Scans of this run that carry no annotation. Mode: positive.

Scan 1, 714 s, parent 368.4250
       m/z     height
---------------------
  159.0017          7
  206.1081          6
  213.2065          6
  323.1721          5
  368.4220        100

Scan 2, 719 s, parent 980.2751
       m/z     height
---------------------
  167.0531         29
  225.0415         25
  239.0948         81
  299.0612        100
  355.0694         74
  356.0691         25
  359.0281         45
  360.0297         27
  415.0397         22
  429.0882         41

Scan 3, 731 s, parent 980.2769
       m/z     height
---------------------
  167.0559         43
  225.0435         38
  239.0952         85
  299.0619        100
  300.0614         31
  355.0689         85
  359.0283         63
  415.0363         27
  429.0878         51
  503.1069         27

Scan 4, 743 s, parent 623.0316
       m/z     height
---------------------
  331.9543         13
  393.9703         28
  415.9717         17
  455.9879         18
  475.9922         21
  477.9879         45
  540.0063         95
  541.0108         13
  558.0162         27
  623.0318        100

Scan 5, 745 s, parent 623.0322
       m/z     height
---------------------
  393.9726         20
  413.9772         15
  415.9737         11
  455.9875         20
  475.9927         23
  477.9889         36
  540.0056         93
  541.0109         11
  558.0167         32
  623.0306        100

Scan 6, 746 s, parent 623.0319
       m/z     height
---------------------
  331.9551         11
  393.9698         21
  413.9781         11
  415.9728         14
  455.9877         19
  475.9937         22
  477.9889         41
  540.0059        100
  558.0152         29
  623.0326         93

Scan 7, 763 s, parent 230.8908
       m/z     height
---------------------
  124.0886        100
  142.9966         23
  167.9495         30
  182.9222         26
  187.9283         23
  189.1110         24
  195.0897         22
  198.9254         22
  204.9460         24
  210.9205         68

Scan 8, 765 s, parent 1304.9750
       m/z     height
---------------------
  288.8727         10
  622.0233         20
  683.9578          9
  685.9406          9
  701.9589        100
  702.9591         11
  703.9592         36
  704.9527          9
  711.9659         11
 1304.9872         21

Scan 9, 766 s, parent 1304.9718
       m/z     height
---------------------
  622.0194         23
  683.9446         12
  685.9307         13
  685.9705         12
  701.9579        100
  702.9934          8
  703.9601         41
  711.9662         14
  724.9668          9
 1243.9766          8

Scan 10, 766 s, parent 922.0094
       m/z     height
---------------------
  172.9917          7
  222.1095          8
  236.9213          9
  289.9494          7
  410.2936          7
  553.7607          7
  622.0360         33
  685.9554          7
  850.8563          7
  922.0078        100

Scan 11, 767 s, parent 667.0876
       m/z     height
---------------------
  393.9724          2
  415.9707          3
  477.9860          3
  540.0043         12
  622.0287        100
  623.0336         13
  624.0332          4
  648.9812          2

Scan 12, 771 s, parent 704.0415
       m/z     height
---------------------
  282.8760          8
  379.0243          7
  483.8269          7
  522.2685          7
  602.0236         20
  622.0342         38
  644.0121        100
  644.7991          9
  645.0077         17
  646.0276          8

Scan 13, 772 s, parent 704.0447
       m/z     height
---------------------
  420.8710         10
  532.2546         10
  557.3046         10
  584.6574          8
  602.0118          9
  622.0265         17
  644.0092        100
  645.0048          8
  658.1468          7
  677.7132         10

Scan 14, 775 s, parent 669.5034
       m/z     height
---------------------
  351.9660          3
  519.9824          4
  521.7651          3
  522.7974          4
  540.0091         11
  559.9695          3
  602.0190          8
  622.0294        100
  623.0311         33
  624.0301          5

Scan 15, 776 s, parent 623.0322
       m/z     height
---------------------
  331.9555         12
  393.9713         22
  413.9771         17
  415.9733         15
  455.9886         20
  475.9941         23
  477.9886         40
  540.0062        100
  558.0165         34
  623.0322         93

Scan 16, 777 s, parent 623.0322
       m/z     height
---------------------
  331.9548         12
  393.9713         23
  413.9757         15
  415.9716         15
  455.9876         22
  475.9932         25
  477.9890         40
  540.0060        100
  558.0173         35
  623.0318         88

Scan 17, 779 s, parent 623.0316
       m/z     height
---------------------
  393.9695         24
  413.9764         16
  415.9719         16
  455.9879         19
  475.9936         25
  477.9887         36
  540.0062        100
  541.0072         13
  558.0172         36
  623.0313         96

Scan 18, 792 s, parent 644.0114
       m/z     height
---------------------
  155.0120          6
  176.0097          7
  306.9048          7
  324.9882          6
  391.9248          7
  411.2676          7
  479.9811          6
  602.0208         18
  622.0187         10
  644.0100        100

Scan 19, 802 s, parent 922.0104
       m/z     height
---------------------
  567.2101          6
  622.0159         12
  648.2789          6
  664.9645          5
  792.4954          5
  922.0076        100

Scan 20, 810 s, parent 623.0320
       m/z     height
---------------------
  393.9697         22
  413.9769         16
  415.9726         13
  455.9873         23
  475.9932         22
  477.9884         41
  540.0065        100
  541.0075         13
  558.0154         32
  623.0323         93

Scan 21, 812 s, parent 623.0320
       m/z     height
---------------------
  331.9546         13
  393.9701         22
  413.9768         15
  415.9732         15
  455.9872         17
  475.9940         26
  477.9887         41
  540.0063        100
  558.0157         33
  623.0329         92

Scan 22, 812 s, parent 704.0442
       m/z     height
---------------------
  139.0415          7
  183.0021          5
  283.0476          6
  299.0629          6
  532.7851          6
  566.5989          5
  602.0215         18
  622.0380          8
  644.0073        100
  645.0096         21

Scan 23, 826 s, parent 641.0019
       m/z     height
---------------------
  225.0983         34
  307.1500         30
  328.8991         28
  440.7267         31
  479.0197         28
  562.0070         29
  602.0317        100

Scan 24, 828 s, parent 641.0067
       m/z     height
---------------------
  368.8781         20
  396.9572         23
  401.8912         18
  540.0051         22
  602.0236        100
  622.0288         26

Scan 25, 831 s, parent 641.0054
       m/z     height
---------------------
  206.0461         14
  319.9973         12
  370.8405         15
  403.8342         13
  428.0432         17
  477.9911         13
  543.9163         12
  602.0186        100
  603.0279         13

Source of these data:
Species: Atta texana
Instrument: maXis
Setting: trash location TB
Method: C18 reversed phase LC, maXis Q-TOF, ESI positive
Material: ant trash material
Extract: dichloromethane-methanol (2:1)
Dataset: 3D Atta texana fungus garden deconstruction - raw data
